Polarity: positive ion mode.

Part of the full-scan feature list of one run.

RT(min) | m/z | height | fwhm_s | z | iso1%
13.39 | 178.997 | 1.1e1 | 2 | - | -
13.40 | 125.963 | 1.2e1 | 4 | - | -
13.41 | 487.349 | 2.4e1 | 3 | - | -
13.41 | 128.953 | 1.9e1 | 8 | - | -
13.41 | 245.880 | 1.7e1 | 7 | - | -
13.41 | 101.507 | 1.3e1 | 11 | - | -
13.43 | 154.967 | 4.3e1 | 12 | - | -
13.43 | 223.991 | 4.2e1 | 7 | - | -
13.43 | 241.890 | 2.1e1 | 4 | - | -
13.45 | 284.913 | 1.5e1 | 4 | - | -
13.45 | 196.003 | 1.7e1 | 5 | - | -
13.46 | 241.882 | 2.3e1 | 3 | - | -
13.47 | 531.392 | 1.4e1 | 5 | - | -
13.48 | 182.962 | 5.5e1 | 6 | - | -
13.50 | 112.517 | 3.5e1 | 13 | - | -
13.50 | 487.366 | 1.7e1 | 5 | - | -
13.51 | 128.948 | 1.3e1 | 3 | - | -
13.52 | 114.015 | 1.1e1 | 7 | - | -
13.53 | 524.510 | 9.8e0 | 4 | - | -
13.54 | 186.972 | 3.8e1 | 7 | - | -
13.54 | 284.905 | 1.6e1 | 3 | - | -
13.54 | 313.904 | 1.5e1 | 5 | - | -
13.55 | 223.987 | 3.9e1 | 8 | - | -
13.55 | 101.503 | 1.1e1 | 4 | - | -
13.56 | 443.334 | 1.6e1 | 5 | - | -
13.56 | 100.012 | 2.3e1 | 15 | - | -
13.56 | 128.953 | 1.4e1 | 3 | - | -
13.57 | 158.960 | 2.7e1 | 3 | - | -
13.57 | 138.970 | 1.5e1 | 5 | - | -
13.58 | 311.260 | 1.5e1 | 4 | - | -
13.60 | 100.010 | 1.9e1 | 4 | - | -
13.61 | 115.964 | 3.1e1 | 5 | - | -
13.61 | 113.962 | 2.0e1 | 6 | - | -
13.61 | 142.989 | 3.0e1 | 16 | - | -
13.61 | 117.960 | 1.8e1 | 17 | - | -
13.61 | 100.958 | 9.2e0 | 5 | - | -
13.63 | 130.965 | 1.0e1 | 5 | - | -
13.64 | 138.974 | 2.0e1 | 6 | - | -
13.64 | 284.913 | 2.0e1 | 4 | - | -
13.66 | 243.890 | 4.1e1 | 6 | - | -
13.66 | 183.963 | 1.4e1 | 7 | - | -
13.67 | 223.990 | 5.1e1 | 3 | - | -
13.67 | 141.983 | 5.0e1 | 5 | - | -
13.67 | 113.017 | 3.2e1 | 6 | - | -
13.67 | 158.961 | 2.4e1 | 5 | - | -
13.67 | 399.298 | 1.8e1 | 5 | - | -
13.67 | 560.515 | 1.0e1 | 5 | - | -
13.67 | 399.307 | 1.5e1 | 5 | - | -
13.68 | 505.257 | 1.4e1 | 3 | - | -
13.69 | 465.261 | 1.3e1 | 8 | - | -
13.70 | 450.402 | 1.3e1 | 4 | - | -
13.70 | 524.514 | 1.1e1 | 3 | - | -
13.71 | 185.987 | 1.1e1 | 4 | - | -
13.72 | 100.951 | 1.0e1 | 2 | - | -
13.72 | 128.953 | 1.5e1 | 6 | - | -
13.73 | 311.260 | 2.9e1 | 4 | - | -
13.73 | 632.626 | 9.7e0 | 4 | - | -
13.74 | 140.995 | 4.9e1 | 28 | - | -
13.74 | 186.979 | 4.3e1 | 3 | - | -
13.74 | 101.011 | 1.6e1 | 4 | - | -
13.74 | 610.616 | 9.8e0 | 3 | - | -
13.75 | 165.987 | 2.4e1 | 6 | - | -
13.76 | 241.886 | 2.8e1 | 11 | - | -
13.76 | 128.951 | 1.0e1 | 3 | - | -
13.76 | 520.473 | 9.3e0 | 3 | - | -
13.77 | 145.956 | 2.9e1 | 6 | - | -
13.77 | 534.497 | 1.1e1 | 3 | - | -
13.78 | 113.963 | 2.6e1 | 6 | - | -
13.78 | 101.507 | 1.6e1 | 14 | - | -
13.79 | 137.969 | 1.7e1 | 8 | - | -
13.79 | 258.895 | 1.2e1 | 3 | - | -
13.79 | 478.446 | 1.0e1 | 5 | - | -
13.80 | 311.255 | 3.4e1 | 16 | - | -
13.80 | 138.974 | 1.7e1 | 4 | - | -
13.80 | 256.911 | 1.5e1 | 7 | - | -
13.80 | 125.973 | 1.5e1 | 5 | - | -
13.81 | 153.955 | 1.2e1 | 4 | - | -
13.81 | 114.013 | 1.1e1 | 7 | - | -
13.82 | 399.308 | 2.2e1 | 5 | - | -
13.82 | 101.008 | 1.4e1 | 6 | - | -
13.83 | 284.912 | 1.9e1 | 7 | - | -
13.83 | 449.351 | 1.6e1 | 5 | - | -
13.83 | 707.465 | 1.1e1 | 5 | - | -
13.83 | 114.018 | 1.0e1 | 6 | - | -
13.83 | 100.011 | 2.3e1 | 13 | - | -
13.83 | 140.955 | 1.5e1 | 5 | - | -
13.84 | 443.339 | 1.8e1 | 9 | - | -
13.84 | 110.972 | 1.2e1 | 3 | - | -
13.84 | 124.959 | 1.0e1 | 9 | - | -
13.86 | 438.400 | 1.2e1 | 5 | - | -
13.87 | 115.963 | 2.9e1 | 5 | - | -
13.87 | 619.437 | 1.1e1 | 3 | - | -
13.88 | 534.496 | 1.1e1 | 4 | - | -
13.89 | 355.282 | 1.2e1 | 4 | - | -
13.89 | 165.983 | 2.4e1 | 13 | - | -
13.90 | 125.966 | 1.4e1 | 5 | - | -
13.90 | 538.523 | 1.2e1 | 5 | - | -
13.90 | 113.513 | 1.1e1 | 4 | - | -
13.91 | 186.975 | 4.5e1 | 10 | - | -
13.91 | 113.960 | 2.2e1 | 4 | - | -
13.93 | 465.260 | 1.3e1 | 4 | - | -
13.93 | 188.978 | 9.4e0 | 4 | - | -
13.94 | 256.899 | 1.5e1 | 3 | - | -
13.94 | 510.499 | 1.2e1 | 3 | - | -
13.94 | 498.498 | 1.0e1 | 4 | - | -
13.94 | 182.965 | 6.4e1 | 7 | - | -
13.94 | 137.961 | 2.4e1 | 3 | - | -
13.95 | 576.538 | 1.2e1 | 6 | - | -
13.96 | 101.071 | 3.1e1 | 37 | - | -
13.98 | 158.964 | 2.8e1 | 12 | - | -
13.98 | 154.967 | 2.7e1 | 4 | - | -
13.98 | 101.510 | 1.3e1 | 5 | - | -
13.99 | 487.337 | 2.0e1 | 3 | - | -
13.99 | 580.586 | 1.0e1 | 3 | - | -
14.00 | 566.557 | 1.5e1 | 3 | - | -
14.00 | 100.012 | 2.1e1 | 6 | - | -
14.00 | 144.981 | 2.0e1 | 8 | - | -
14.00 | 108.024 | 1.0e1 | 4 | - | -
14.01 | 223.990 | 4.7e1 | 10 | - | -
14.01 | 142.990 | 2.6e1 | 3 | - | -
14.02 | 165.985 | 2.5e1 | 4 | - | -
14.02 | 751.505 | 1.2e1 | 5 | - | -
14.02 | 536.523 | 1.1e1 | 4 | - | -
14.03 | 450.404 | 1.6e1 | 3 | - | -
14.03 | 575.410 | 1.5e1 | 4 | - | -
14.03 | 195.991 | 1.1e1 | 6 | - | -
14.04 | 619.441 | 1.4e1 | 4 | - | -
14.04 | 114.016 | 1.3e1 | 6 | - | -
14.05 | 140.994 | 5.6e1 | 9 | - | -
14.05 | 284.910 | 2.2e1 | 5 | - | -
14.05 | 590.560 | 1.4e1 | 6 | - | -
14.05 | 452.430 | 1.3e1 | 4 | - | -
14.05 | 313.906 | 1.3e1 | 5 | - | -
14.05 | 646.620 | 1.1e1 | 6 | - | -
14.05 | 141.982 | 4.5e1 | 7 | - | -
14.05 | 117.958 | 1.6e1 | 15 | - | -
14.05 | 153.960 | 1.1e1 | 6 | - | -
14.05 | 147.949 | 9.9e0 | 7 | - | -
14.06 | 466.433 | 1.7e1 | 3 | - | -
14.07 | 487.361 | 2.3e1 | 4 | - | -
14.07 | 570.445 | 1.5e1 | 4 | - | -
14.07 | 594.586 | 1.4e1 | 4 | - | -
14.10 | 158.963 | 2.2e1 | 4 | - | -
14.10 | 608.616 | 1.1e1 | 5 | - | -
14.11 | 223.986 | 4.7e1 | 4 | - | -
14.11 | 145.958 | 3.3e1 | 4 | - | -
14.11 | 426.411 | 1.0e1 | 8 | - | -
14.12 | 145.954 | 3.0e1 | 10 | - | -
14.12 | 534.507 | 1.5e1 | 4 | - | -
14.12 | 531.382 | 1.5e1 | 6 | - | -
14.12 | 482.468 | 1.4e1 | 5 | - | -
14.12 | 295.886 | 1.1e1 | 4 | - | -
14.12 | 602.559 | 1.0e1 | 3 | - | -
14.13 | 594.594 | 1.8e1 | 4 | - | -
14.13 | 492.440 | 1.5e1 | 5 | - | -
14.13 | 524.514 | 1.5e1 | 4 | - | -
14.14 | 115.965 | 3.6e1 | 23 | - | -
14.14 | 110.017 | 2.6e1 | 27 | - | -
14.15 | 144.982 | 2.5e1 | 4 | - | -
14.15 | 536.512 | 2.3e1 | 4 | - | -
14.15 | 113.964 | 1.8e1 | 19 | - | -
14.16 | 707.487 | 1.7e1 | 3 | - | -
14.16 | 125.961 | 1.0e1 | 9 | - | -
14.16 | 223.989 | 5.7e1 | 6 | - | -
14.16 | 142.988 | 2.4e1 | 5 | - | -
14.16 | 576.531 | 1.1e1 | 3 | - | -
14.16 | 630.605 | 1.1e1 | 3 | - | -
14.17 | 158.963 | 2.7e1 | 5 | - | -
14.17 | 101.505 | 1.6e1 | 16 | - | -
14.17 | 468.457 | 1.4e1 | 4 | - | -
14.17 | 178.992 | 1.2e1 | 5 | - | -
14.18 | 550.536 | 2.1e1 | 7 | - | -
14.18 | 564.548 | 2.1e1 | 10 | - | -
14.18 | 502.440 | 1.2e1 | 3 | - | -
14.18 | 518.459 | 1.0e1 | 5 | - | -
14.19 | 100.013 | 2.4e1 | 8 | - | -
14.19 | 496.444 | 1.7e1 | 4 | - | -
14.19 | 454.438 | 1.6e1 | 5 | - | -
14.19 | 520.472 | 1.5e1 | 4 | - | -
14.20 | 594.586 | 1.6e1 | 4 | - | -
14.21 | 506.474 | 2.1e1 | 6 | - | -
14.21 | 137.968 | 1.3e1 | 4 | - | -
14.21 | 165.989 | 2.3e1 | 11 | - | -
14.21 | 578.568 | 2.0e1 | 2 | - | -
14.21 | 536.521 | 1.4e1 | 4 | - | -
14.21 | 183.960 | 1.2e1 | 4 | - | -
14.21 | 483.471 | 1.0e1 | 5 | - | -
14.22 | 243.883 | 5.4e1 | 10 | - | -
14.22 | 490.430 | 1.4e1 | 3 | - | -
14.23 | 284.910 | 2.5e1 | 9 | - | -
14.23 | 592.577 | 1.8e1 | 11 | - | -
14.23 | 313.905 | 1.1e1 | 9 | - | -
14.23 | 521.485 | 1.0e1 | 7 | - | -
14.23 | 147.949 | 1.0e1 | 4 | - | -
14.24 | 182.957 | 6.1e1 | 3 | - | -
14.24 | 648.629 | 1.3e1 | 12 | - | -
14.24 | 101.010 | 1.1e1 | 4 | - | -
14.24 | 579.566 | 1.0e1 | 5 | - | -
14.25 | 399.314 | 2.4e1 | 4 | - | -
14.25 | 494.471 | 1.9e1 | 3 | - | -
14.25 | 524.512 | 1.7e1 | 7 | - | -
14.25 | 590.544 | 1.3e1 | 5 | - | -
14.26 | 128.951 | 1.2e1 | 2 | - | -
14.26 | 516.458 | 1.0e1 | 6 | - | -
14.27 | 245.882 | 2.9e1 | 22 | - | -
14.27 | 241.886 | 2.2e1 | 5 | - | -
14.27 | 256.911 | 1.8e1 | 8 | - | -
14.27 | 145.954 | 3.1e1 | 6 | - | -
14.27 | 532.473 | 1.7e1 | 4 | - | -
14.27 | 117.964 | 1.4e1 | 6 | - | -
14.27 | 114.018 | 9.7e0 | 4 | - | -
14.28 | 575.413 | 1.6e1 | 6 | - | -
14.28 | 462.401 | 9.2e0 | 7 | - | -
14.29 | 141.984 | 4.9e1 | 8 | - | -
14.29 | 158.963 | 2.1e1 | 2 | - | -
14.29 | 452.422 | 2.1e1 | 6 | - | -
14.29 | 592.589 | 2.0e1 | 5 | - | -
14.30 | 574.530 | 1.2e1 | 4 | - | -
14.31 | 492.458 | 2.7e1 | 8 | - | -
14.31 | 468.446 | 1.9e1 | 8 | - | -
14.31 | 456.449 | 1.2e1 | 4 | - | -
14.32 | 154.967 | 2.2e1 | 4 | - | -
14.32 | 564.553 | 2.2e1 | 3 | - | -
14.32 | 572.511 | 1.4e1 | 6 | - | -
14.32 | 494.794 | 1.1e1 | 4 | - | -
14.32 | 125.967 | 9.9e0 | 2 | - | -
14.32 | 438.403 | 1.6e1 | 5 | - | -
14.34 | 399.303 | 2.7e1 | 5 | - | -
14.34 | 100.011 | 2.3e1 | 16 | - | -
14.34 | 454.437 | 1.7e1 | 5 | - | -
14.34 | 224.991 | 1.6e1 | 13 | - | -
14.34 | 616.583 | 1.4e1 | 4 | - | -
14.34 | 512.502 | 1.4e1 | 7 | - | -
14.34 | 674.648 | 1.1e1 | 8 | - | -
14.35 | 478.427 | 2.3e1 | 6 | - | -
14.35 | 548.503 | 1.7e1 | 6 | - | -
14.36 | 550.529 | 1.7e1 | 5 | - | -
14.36 | 114.014 | 1.0e1 | 8 | - | -
14.37 | 548.523 | 1.7e1 | 4 | - | -
14.37 | 609.625 | 1.4e1 | 8 | - | -
14.38 | 452.415 | 2.2e1 | 5 | - | -
14.38 | 538.526 | 2.1e1 | 7 | - | -
14.38 | 284.906 | 1.8e1 | 4 | - | -
14.38 | 608.603 | 2.9e1 | 7 | - | -
14.38 | 562.534 | 2.0e1 | 10 | - | -
14.38 | 574.538 | 1.7e1 | 4 | - | -
14.38 | 483.459 | 1.2e1 | 4 | - | -
14.39 | 546.492 | 1.8e1 | 6 | - | -
14.39 | 650.646 | 1.5e1 | 4 | - | -
14.40 | 536.513 | 2.0e1 | 6 | - | -
14.40 | 558.491 | 1.0e1 | 6 | - | -
14.41 | 468.455 | 2.9e1 | 7 | - | -
14.41 | 575.407 | 1.4e1 | 4 | - | -
14.41 | 528.446 | 1.1e1 | 3 | - | -
14.42 | 494.464 | 3.0e1 | 12 | - | -
14.42 | 522.502 | 1.8e1 | 7 | - | -
14.43 | 241.882 | 2.4e1 | 15 | - | -
14.43 | 580.570 | 1.9e1 | 4 | - | -
14.43 | 582.584 | 1.7e1 | 5 | - | -
14.43 | 399.310 | 3.4e1 | 6 | - | -
14.43 | 578.560 | 2.5e1 | 6 | - | -
14.43 | 550.520 | 1.8e1 | 4 | - | -
14.43 | 256.913 | 1.4e1 | 4 | - | -
14.43 | 676.675 | 1.1e1 | 3 | - | -
14.44 | 454.430 | 1.6e1 | 5 | - | -
14.45 | 552.542 | 2.2e1 | 5 | - | -
14.45 | 113.964 | 2.0e1 | 5 | - | -
14.45 | 662.659 | 1.6e1 | 7 | - | -
14.47 | 480.445 | 2.9e1 | 8 | - | -
14.47 | 548.494 | 1.7e1 | 4 | - | -
14.47 | 646.632 | 1.6e1 | 7 | - | -
14.47 | 519.478 | 1.1e1 | 8 | - | -
14.48 | 478.434 | 2.4e1 | 3 | - | -
14.48 | 576.545 | 2.2e1 | 9 | - | -
14.48 | 516.452 | 2.0e1 | 5 | - | -
14.48 | 570.503 | 1.2e1 | 4 | - | -
14.48 | 100.956 | 1.1e1 | 3 | - | -
14.49 | 466.439 | 3.3e1 | 8 | - | -
14.49 | 548.515 | 2.4e1 | 8 | - | -
14.49 | 490.440 | 1.8e1 | 11 | - | -
14.49 | 567.553 | 1.8e1 | 6 | - | -
14.49 | 498.499 | 1.5e1 | 5 | - | -
14.49 | 149.021 | 9.4e0 | 8 | - | -
14.50 | 602.566 | 2.0e1 | 6 | - | -
14.50 | 443.336 | 1.7e1 | 4 | - | -
14.50 | 630.609 | 1.6e1 | 3 | - | -
14.50 | 610.617 | 1.3e1 | 11 | - | -
14.50 | 579.561 | 1.3e1 | 6 | - | -
14.50 | 125.970 | 1.3e1 | 9 | - | -
14.50 | 497.490 | 1.1e1 | 5 | - | -
14.51 | 140.997 | 4.4e1 | 4 | - | -
14.51 | 564.538 | 3.3e1 | 4 | - | -
14.51 | 114.076 | 1.3e1 | 3 | - | -
14.52 | 510.500 | 2.2e1 | 5 | - | -
14.52 | 620.603 | 2.0e1 | 12 | - | -
14.52 | 540.536 | 1.9e1 | 6 | - | -
14.52 | 452.411 | 1.9e1 | 4 | - | -
14.52 | 622.628 | 1.5e1 | 3 | - | -
14.52 | 154.967 | 1.4e1 | 4 | - | -
14.52 | 464.422 | 1.4e1 | 5 | - | -
14.52 | 565.553 | 1.3e1 | 6 | - | -
14.52 | 572.504 | 1.1e1 | 5 | - | -
14.53 | 165.988 | 2.1e1 | 6 | - | -
14.53 | 634.643 | 2.0e1 | 3 | - | -
14.53 | 507.464 | 1.2e1 | 4 | - | -
14.54 | 506.468 | 2.5e1 | 4 | - | -
14.54 | 178.991 | 1.4e1 | 3 | - | -
14.54 | 611.642 | 9.8e0 | 5 | - | -
14.54 | 245.882 | 3.8e1 | 8 | - | -
14.54 | 518.472 | 2.6e1 | 8 | - | -
14.54 | 101.506 | 1.4e1 | 15 | - | -
14.55 | 138.973 | 1.8e1 | 7 | - | -
14.55 | 656.612 | 1.4e1 | 6 | - | -
14.56 | 588.553 | 2.4e1 | 4 | - | -
14.56 | 562.527 | 2.4e1 | 4 | - | -
14.56 | 532.476 | 1.9e1 | 2 | - | -
14.56 | 183.964 | 1.6e1 | 4 | - | -
14.56 | 101.005 | 1.4e1 | 5 | - | -
14.56 | 479.449 | 1.3e1 | 7 | - | -
14.56 | 140.957 | 1.3e1 | 6 | - | -
14.57 | 494.466 | 3.1e1 | 4 | - | -
14.57 | 586.543 | 1.6e1 | 2 | - | -
14.57 | 491.443 | 1.4e1 | 3 | - | -
14.57 | 609.603 | 1.4e1 | 6 | - | -
14.57 | 465.423 | 1.2e1 | 3 | - | -
14.58 | 538.526 | 3.0e1 | 2 | - | -
14.58 | 144.991 | 1.7e1 | 7 | - | -
14.59 | 223.986 | 5.1e1 | 4 | - | -
14.59 | 496.479 | 2.5e1 | 6 | - | -
14.59 | 533.502 | 1.4e1 | 11 | - | -
14.60 | 141.978 | 4.9e1 | 8 | - | -
14.60 | 504.451 | 2.4e1 | 12 | - | -
14.60 | 512.515 | 2.3e1 | 3 | - | -
14.60 | 544.480 | 1.8e1 | 9 | - | -
14.60 | 457.321 | 1.3e1 | 5 | - | -
14.60 | 663.652 | 1.1e1 | 6 | - | -
14.60 | 604.580 | 2.3e1 | 3 | - | -
14.60 | 355.262 | 1.2e1 | 5 | - | -
14.61 | 490.455 | 1.7e1 | 4 | - | -
14.61 | 619.606 | 1.4e1 | 3 | - | -
14.61 | 555.551 | 1.4e1 | 5 | - | -
14.61 | 523.509 | 1.3e1 | 4 | - | -
14.61 | 651.671 | 1.3e1 | 3 | - | -
14.61 | 481.466 | 1.3e1 | 5 | - | -
14.61 | 114.013 | 1.0e1 | 5 | - | -
14.62 | 482.479 | 3.3e1 | 5 | - | -
14.62 | 630.583 | 2.2e1 | 5 | - | -
14.62 | 575.518 | 1.1e1 | 7 | - | -
14.63 | 520.479 | 3.1e1 | 4 | - | -
14.63 | 576.538 | 2.7e1 | 5 | - | -
14.63 | 539.541 | 1.7e1 | 4 | - | -
14.63 | 535.513 | 1.3e1 | 5 | - | -
14.63 | 113.967 | 1.0e1 | 5 | - | -
14.63 | 505.454 | 1.0e1 | 5 | - | -
14.64 | 482.461 | 3.2e1 | 6 | - | -
14.64 | 574.525 | 1.9e1 | 9 | - | -
14.64 | 497.483 | 1.4e1 | 5 | - | -
14.65 | 480.458 | 4.3e1 | 10 | - | -
14.65 | 566.555 | 2.7e1 | 4 | - | -
14.65 | 100.012 | 2.5e1 | 9 | - | -
14.65 | 495.475 | 2.4e1 | 4 | - | -
14.65 | 631.586 | 1.5e1 | 4 | - | -
14.65 | 491.448 | 1.2e1 | 3 | - | -
14.65 | 506.467 | 4.4e1 | 7 | - | -
14.65 | 464.434 | 1.6e1 | 8 | - | -
14.65 | 652.655 | 1.5e1 | 4 | - | -
14.66 | 111.518 | 5.3e1 | 6 | - | -
14.66 | 580.572 | 3.0e1 | 5 | - | -
14.66 | 540.552 | 2.6e1 | 6 | - | -
14.66 | 646.627 | 2.0e1 | 4 | - | -
14.66 | 286.919 | 1.2e1 | 6 | - | -
14.67 | 522.497 | 3.2e1 | 8 | - | -
14.67 | 602.560 | 1.8e1 | 4 | - | -
14.67 | 355.279 | 1.7e1 | 4 | - | -
14.67 | 469.455 | 1.2e1 | 4 | - | -
14.67 | 589.547 | 1.1e1 | 5 | - | -
14.67 | 156.980 | 1.0e1 | 3 | - | -
14.68 | 637.304 | 7.0e1 | 6 | 1 | 46
14.68 | 493.439 | 1.3e1 | 4 | - | -
14.69 | 562.517 | 2.6e1 | 5 | - | -
14.69 | 660.287 | 2.4e1 | 4 | - | -
14.69 | 537.510 | 2.4e1 | 6 | - | -
14.69 | 569.576 | 1.3e1 | 9 | - | -
14.70 | 538.538 | 3.1e1 | 5 | - | -
14.70 | 526.519 | 2.5e1 | 5 | - | -
14.70 | 117.957 | 1.1e1 | 7 | - | -
14.71 | 592.579 | 3.4e1 | 13 | - | -
14.71 | 115.965 | 3.1e1 | 11 | - | -
14.71 | 100.009 | 2.8e1 | 6 | - | -
14.71 | 183.963 | 1.6e1 | 9 | - | -
14.71 | 546.502 | 3.0e1 | 6 | - | -
14.71 | 618.584 | 2.8e1 | 8 | - | -
14.71 | 101.507 | 1.6e1 | 5 | - | -
14.71 | 593.573 | 1.5e1 | 5 | - | -
14.71 | 137.969 | 1.5e1 | 3 | - | -
14.71 | 633.608 | 1.2e1 | 3 | - | -
14.72 | 622.621 | 2.6e1 | 5 | - | -
14.72 | 588.543 | 2.1e1 | 6 | - | -
14.72 | 639.649 | 1.6e1 | 6 | - | -
14.73 | 138.976 | 1.9e1 | 4 | - | -
